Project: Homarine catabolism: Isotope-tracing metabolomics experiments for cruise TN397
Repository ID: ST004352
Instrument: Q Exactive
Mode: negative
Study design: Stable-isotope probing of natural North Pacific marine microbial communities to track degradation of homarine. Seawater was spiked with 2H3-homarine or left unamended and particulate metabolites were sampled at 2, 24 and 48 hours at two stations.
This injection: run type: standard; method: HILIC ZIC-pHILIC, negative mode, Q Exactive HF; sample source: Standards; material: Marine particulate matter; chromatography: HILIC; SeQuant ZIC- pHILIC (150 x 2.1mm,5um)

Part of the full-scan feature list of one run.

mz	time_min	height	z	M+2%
108.019	22.28	5.2e5	-	-
150.066	22.28	5.1e5	-	-
65.997	22.28	5.1e5	-	-
130.040	22.28	5.0e5	-	-
133.051	22.28	4.9e5	-	-
157.051	22.28	4.6e5	-	-
107.043	22.28	4.5e5	-	-
159.067	22.28	3.7e5	-	-
69.008	22.28	3.5e5	-	-
162.067	22.28	3.4e5	-	-
175.062	22.28	3.3e5	1	-
149.046	22.28	3.1e5	-	-
116.024	22.28	2.9e5	-	-
73.016	22.28	2.8e5	-	-
138.066	22.28	2.8e5	-	-
147.067	22.28	2.7e5	-	-
152.046	22.28	2.6e5	-	-
119.024	22.28	2.6e5	-	-
146.035	22.28	2.5e5	-	-
76.003	22.28	2.4e5	-	-
98.035	22.28	2.2e5	-	-
177.078	22.28	2.2e5	-	-
189.078	22.28	2.2e5	-	-
160.051	22.28	2.1e5	-	-
161.046	22.28	2.0e5	-	-
186.078	22.28	2.0e5	-	-
84.019	22.28	2.0e5	-	-
166.061	22.28	1.9e5	-	-
173.046	22.28	1.8e5	-	-
164.046	22.28	1.8e5	-	-
133.040	22.28	1.8e5	-	-
120.019	22.28	1.8e5	-	-
144.056	22.28	1.8e5	-	-
138.030	22.28	1.7e5	-	-
135.055	22.28	1.6e5	-	-
150.030	22.28	1.6e5	-	-
202.073	22.28	1.4e5	-	-
104.024	22.28	1.4e5	-	-
135.030	22.28	1.4e5	-	-
151.050	22.28	1.3e5	-	-
137.046	22.28	1.3e5	-	-
193.073	22.28	1.3e5	-	-
198.078	22.28	1.2e5	-	-
201.078	22.28	1.1e5	-	-
84.027	22.28	1.1e5	-	-
188.057	22.28	1.1e5	-	-
135.019	22.28	1.1e5	-	-
158.046	22.28	9.4e4	-	-
158.035	22.28	9.2e4	-	-
141.030	22.28	8.4e4	-	-
185.083	22.28	8.1e4	-	-
167.057	22.28	6.8e4	-	-
200.094	22.28	6.5e4	-	-
141.066	22.28	6.4e4	-	-
158.072	22.28	5.9e4	-	-
155.045	22.28	5.9e4	-	-
220.084	22.28	5.0e4	-	-
178.073	22.28	4.2e4	-	-
110.043	22.30	2.0e5	-	-
146.071	22.30	2.0e5	-	-
127.050	22.30	1.9e5	-	-
61.027	22.30	1.0e5	-	-
176.057	22.30	9.3e4	-	-
115.029	22.30	8.8e4	-	-
177.041	22.30	8.6e4	-	-
94.040	22.30	7.6e4	-	-
169.051	22.30	6.7e4	-	-
117.045	22.30	5.9e4	-	-
230.105	22.30	5.9e4	-	-
176.082	22.30	5.3e4	-	-
272.924	22.30	4.7e4	-	-
226.899	22.30	4.4e4	-	-
61.009	22.31	7.7e4	-	-
156.041	22.33	4.4e4	-	-
61.036	22.36	1.2e5	-	-
83.993	22.36	6.7e4	-	-
204.089	22.37	4.6e4	-	-
93.028	22.39	5.9e4	-	-
124.059	22.40	6.3e4	-	-
61.003	22.44	1.3e5	-	-
207.953	22.44	4.3e4	-	-
115.006	22.45	5.4e4	-	-
249.970	22.45	4.6e4	-	-
121.059	22.47	4.2e4	-	-
199.170	22.48	4.4e4	-	-
176.057	22.50	4.2e4	-	-
203.057	22.50	4.2e4	-	-
76.987	22.51	5.2e5	-	-
110.035	22.51	5.2e5	-	-
65.997	22.51	3.3e5	-	-
76.003	22.51	1.9e5	-	-
84.019	22.51	1.8e5	-	-
138.030	22.51	1.6e5	-	-
133.040	22.51	1.4e5	-	-
162.078	22.51	5.5e4	-	-
112.051	22.51	5.2e4	-	-
83.032	22.51	4.6e4	-	-
167.057	22.51	4.6e4	-	-
168.077	22.51	4.6e4	-	-
124.014	22.51	4.5e4	-	-
191.093	22.51	4.2e4	-	-
168.041	22.51	4.1e4	-	-
147.056	22.53	4.8e4	-	-
84.044	22.53	4.4e4	-	-
136.014	22.53	4.2e4	-	-
80.024	22.54	5.5e4	-	-
61.017	22.57	4.6e5	-	-
215.009	22.57	4.5e4	-	-
122.035	22.61	4.8e5	-	-
61.037	22.61	7.7e4	-	-
180.077	22.61	4.9e4	-	-
200.057	22.62	4.4e4	-	-
61.005	22.65	4.1e4	-	-
183.067	22.67	5.2e4	-	-
216.089	22.68	7.6e4	-	-
156.908	22.68	4.9e4	-	-
117.020	22.70	7.3e4	-	-
162.030	22.70	5.6e4	-	-
210.078	22.70	5.2e4	-	-
99.019	22.73	3.2e5	-	-
76.987	22.75	5.0e5	-	-
119.035	22.75	5.1e4	-	-
91.039	22.78	7.1e4	-	-
227.058	22.78	4.1e4	-	-
122.035	22.81	4.9e5	-	-
271.901	22.82	4.2e4	-	-
155.045	22.84	5.5e4	-	-
118.040	22.90	3.6e5	-	-
90.009	22.90	3.4e5	-	-
119.024	22.90	2.1e5	-	-
78.918	22.90	4.6e4	-	-
199.170	22.90	4.5e4	-	-
131.035	22.92	4.4e5	-	-
133.051	22.92	3.4e5	-	-
157.051	22.92	2.7e5	-	-
159.067	22.92	2.5e5	-	-
162.067	22.92	2.2e5	-	-
150.030	22.92	2.0e5	-	-
164.046	22.92	1.9e5	-	-
160.051	22.92	1.8e5	-	-
147.067	22.92	1.8e5	-	-
94.004	22.92	1.6e5	-	-
104.024	22.92	1.4e5	-	-
137.046	22.92	1.4e5	-	-
135.067	22.92	1.1e5	-	-
115.014	22.92	1.1e5	-	-
147.030	22.92	7.7e4	-	-
205.073	22.92	7.4e4	-	-
112.051	22.92	7.2e4	-	-
89.980	22.92	6.6e4	-	-
99.055	22.92	5.4e4	-	-
210.078	22.92	5.4e4	-	-
161.083	22.92	5.0e4	-	-
184.062	22.92	4.8e4	-	-
125.071	22.92	4.7e4	-	-
136.014	22.92	4.6e4	-	-
113.023	22.93	4.3e4	-	-
61.037	23.00	5.3e4	-	-
83.993	23.00	4.6e4	-	-
250.923	23.00	4.2e4	-	-
66.009	23.04	4.4e5	-	-
216.089	23.04	7.0e4	-	-
165.077	23.04	4.9e4	-	-
141.066	23.04	4.3e4	-	-
76.990	23.06	4.9e5	-	-
61.018	23.06	3.3e5	-	-
61.009	23.06	7.2e4	-	-
107.037	23.06	4.2e4	-	-
157.015	23.09	5.0e5	-	-
93.020	23.10	7.2e4	-	-
68.024	23.10	5.1e4	-	-
212.236	23.10	5.1e4	-	-
132.019	23.10	4.3e4	-	-
213.074	23.14	9.9e4	-	-
61.017	23.15	4.4e5	-	-
214.081	23.15	1.0e5	-	-
208.950	23.15	7.2e4	-	-
120.971	23.18	4.5e4	-	-
122.035	23.20	3.7e5	-	-
61.003	23.20	7.0e4	-	-
192.972	23.21	8.3e4	-	-
211.912	23.21	4.6e4	-	-
141.001	23.23	7.7e4	-	-
190.918	23.23	4.9e4	-	-
271.901	23.31	5.4e4	-	-
138.913	23.31	4.3e4	-	-
122.035	23.32	4.6e5	-	-
135.982	23.32	4.5e4	-	-
191.975	23.37	7.5e4	-	-
264.911	23.37	4.7e4	-	-
61.036	23.40	1.1e5	-	-
228.070	23.40	5.0e4	-	-
93.020	23.40	4.2e4	-	-
207.953	23.43	6.1e4	-	-
116.927	23.44	2.8e5	-	-
94.963	23.46	1.1e5	-	-
61.008	23.46	6.9e4	-	-
116.024	23.49	1.1e5	-	-
96.044	23.51	4.8e4	-	-
160.062	23.51	4.5e4	-	-
214.078	23.52	4.5e4	-	-
146.054	23.52	4.4e4	-	-
61.002	23.54	1.2e5	-	-
94.992	23.57	2.9e5	-	-
116.079	23.57	4.2e4	-	-
61.017	23.58	4.8e5	-	-
174.940	23.60	5.7e4	-	-
99.019	23.61	4.8e5	-	-
93.008	23.61	3.1e5	-	-
152.983	23.61	4.7e4	-	-
97.028	23.61	4.4e4	-	-
134.035	23.63	4.4e5	-	-
96.032	23.63	4.4e4	-	-
96.044	23.65	5.7e4	-	-
119.060	23.65	4.4e4	-	-
61.998	23.66	8.4e4	-	-
61.004	23.66	5.4e4	-	-
115.075	23.69	4.0e5	-	-
190.918	23.69	5.2e4	-	-
110.037	23.71	4.8e4	-	-
120.971	23.72	5.6e4	-	-
158.016	23.72	4.6e4	-	-
213.074	23.74	8.1e4	-	-
199.062	23.74	4.8e4	-	-
61.036	23.75	1.1e5	-	-
135.982	23.75	5.2e4	-	-
162.078	23.75	5.0e4	-	-
92.049	23.78	1.9e5	-	-
115.014	23.78	1.0e5	-	-
82.040	23.80	5.1e5	-	-
135.030	23.80	1.5e5	-	-
117.020	23.80	6.4e4	-	-
228.089	23.80	5.0e4	-	-
166.025	23.80	4.6e4	-	-
94.040	23.82	7.4e4	-	-
61.009	23.83	9.0e4	-	-
174.940	23.83	6.2e4	-	-
100.998	23.83	4.4e4	-	-
96.008	23.86	4.7e5	-	-
145.051	23.86	4.1e5	-	-
158.035	23.86	7.5e4	-	-
147.056	23.86	4.7e4	-	-
165.049	23.86	4.2e4	-	-
115.029	23.86	4.2e4	-	-
200.057	23.88	6.2e4	-	-
122.043	23.88	4.2e4	-	-
214.080	23.89	5.2e4	-	-
169.061	23.89	4.8e4	-	-
189.041	23.89	4.4e4	-	-
93.033	23.91	3.2e5	-	-
106.016	23.91	5.4e4	-	-
75.019	23.91	5.1e4	-	-
165.030	23.91	4.9e4	-	-
61.002	23.92	1.8e5	-	-
109.014	23.92	5.3e4	-	-
114.055	23.94	4.7e4	-	-
126.066	23.94	4.1e4	-	-
129.055	23.95	1.0e5	-	-
138.913	23.95	5.5e4	-	-
61.988	23.97	5.0e4	-	-
110.024	23.98	2.3e5	-	-
61.115	23.98	2.1e5	-	-
220.084	23.98	5.2e4	-	-
158.046	23.98	4.7e4	-	-
61.009	24.00	9.3e4	-	-
87.027	24.02	6.2e4	-	-
76.990	24.03	5.0e5	-	-
214.080	24.05	8.1e4	-	-
188.057	24.05	7.8e4	-	-
87.008	24.06	3.7e5	-	-
154.025	24.06	6.7e4	-	-
166.025	24.06	6.1e4	-	-
77.013	24.06	5.1e4	-	-
198.052	24.06	4.9e4	-	-
84.044	24.06	4.5e4	-	-
121.003	24.08	5.6e4	-	-
80.013	24.08	5.3e4	-	-
66.017	24.08	5.1e4	-	-
127.050	24.09	2.7e5	-	-
61.027	24.09	1.1e5	-	-
126.055	24.09	6.4e4	-	-
197.068	24.09	5.2e4	-	-
72.008	24.11	3.6e5	-	-
110.043	24.11	2.5e5	-	-
61.009	24.11	1.1e5	-	-
61.998	24.11	9.0e4	-	-
93.045	24.11	7.0e4	-	-
192.041	24.11	6.9e4	-	-
142.025	24.11	5.4e4	-	-
114.030	24.11	5.4e4	-	-
169.061	24.11	4.7e4	-	-
98.043	24.11	4.1e4	-	-
72.992	24.12	3.3e5	-	-
138.038	24.12	6.3e4	-	-
147.056	24.12	5.4e4	-	-
184.062	24.12	5.0e4	-	-
119.060	24.14	5.4e4	-	-
124.022	24.14	4.6e4	-	-
184.072	24.15	4.3e4	-	-
115.075	24.17	4.3e5	-	-
138.019	24.17	1.3e5	-	-
61.027	24.17	9.5e4	-	-
172.007	24.17	4.4e4	-	-
91.021	24.18	2.7e5	-	-
61.004	24.20	7.8e4	-	-
95.060	24.20	5.7e4	-	-
198.078	24.20	4.9e4	-	-
127.039	24.20	4.5e4	-	-
213.074	24.22	8.3e4	-	-
176.057	24.22	6.7e4	-	-
93.020	24.22	5.5e4	-	-
226.902	24.22	4.1e4	-	-
110.024	24.25	2.4e5	-	-
143.070	24.25	5.3e4	-	-
61.009	24.26	1.1e5	-	-
99.008	24.26	9.7e4	-	-
115.003	24.26	4.7e4	-	-
99.044	24.26	4.3e4	-	-
216.089	24.28	6.6e4	-	-
113.023	24.28	5.8e4	-	-
99.988	24.28	5.6e4	-	-
159.040	24.28	5.1e4	-	-
115.006	24.28	5.0e4	-	-
126.066	24.28	4.9e4	-	-
96.976	24.28	4.8e4	-	-
76.990	24.29	5.1e5	-	-
61.001	24.29	5.0e5	-	-
228.070	24.29	6.1e4	-	-
108.039	24.29	5.6e4	-	-
195.052	24.29	4.5e4	-	-
114.019	24.31	4.6e5	-	-
130.040	24.31	3.3e5	-	-
88.003	24.31	2.5e5	-	-
137.046	24.31	1.9e5	-	-
135.030	24.31	1.9e5	-	-
127.014	24.31	1.7e5	-	-
190.073	24.31	8.9e4	-	-
214.081	24.31	7.7e4	-	-
163.051	24.31	7.0e4	-	-
106.016	24.31	6.3e4	-	-
151.014	24.31	5.3e4	-	-
171.040	24.31	4.8e4	-	-
206.068	24.31	4.7e4	-	-
233.068	24.31	4.3e4	-	-
82.040	24.33	5.1e5	-	-
72.992	24.33	4.6e5	-	-
111.055	24.33	4.3e5	-	-
123.019	24.33	3.9e5	-	-
61.017	24.33	3.7e5	-	-
150.030	24.33	3.2e5	-	-
149.046	24.33	2.8e5	-	-
67.029	24.33	2.7e5	-	-
126.030	24.33	2.5e5	-	-
79.029	24.33	1.3e5	-	-
194.057	24.33	9.7e4	-	-
181.073	24.33	7.8e4	-	-
117.020	24.33	7.4e4	-	-
232.084	24.33	5.1e4	-	-
118.004	24.33	4.8e4	-	-
200.057	24.33	4.7e4	-	-
119.024	24.34	4.9e5	-	-
76.003	24.34	4.4e5	-	-
89.013	24.34	2.0e5	-	-
96.019	24.34	1.5e5	-	-
184.072	24.34	5.4e4	-	-
219.088	24.34	5.3e4	-	-
169.061	24.34	4.6e4	-	-
61.001	24.36	2.9e5	-	-
161.082	24.36	5.1e4	-	-
151.070	24.36	4.8e4	-	-
91.021	24.39	2.7e5	-	-
131.991	24.39	7.0e4	-	-
112.022	24.39	4.4e4	-	-
61.996	24.40	5.2e5	-	-
82.960	24.42	9.4e4	-	-
143.045	24.44	1.6e5	-	-
207.088	24.44	6.0e4	-	-
115.003	24.44	5.1e4	-	-
82.016	24.44	4.8e4	-	-
124.003	24.44	4.7e4	-	-
198.078	24.44	4.6e4	-	-
61.008	24.45	8.2e4	-	-
142.040	24.45	6.3e4	-	-
122.043	24.45	5.7e4	-	-
115.029	24.45	4.8e4	-	-
116.079	24.45	4.8e4	-	-
184.007	24.47	3.2e5	-	-
143.070	24.47	5.4e4	-	-
126.019	24.48	1.7e5	-	-
139.014	24.48	1.3e5	-	-
165.078	24.48	5.7e4	-	-
173.083	24.48	5.5e4	-	-
114.038	24.48	4.9e4	-	-
110.037	24.48	4.8e4	-	-
147.056	24.48	4.7e4	-	-
115.039	24.50	2.7e5	-	-
71.013	24.50	2.0e5	-	-
61.002	24.50	1.6e5	-	-
88.039	24.50	1.0e5	-	-
213.074	24.50	7.9e4	-	-
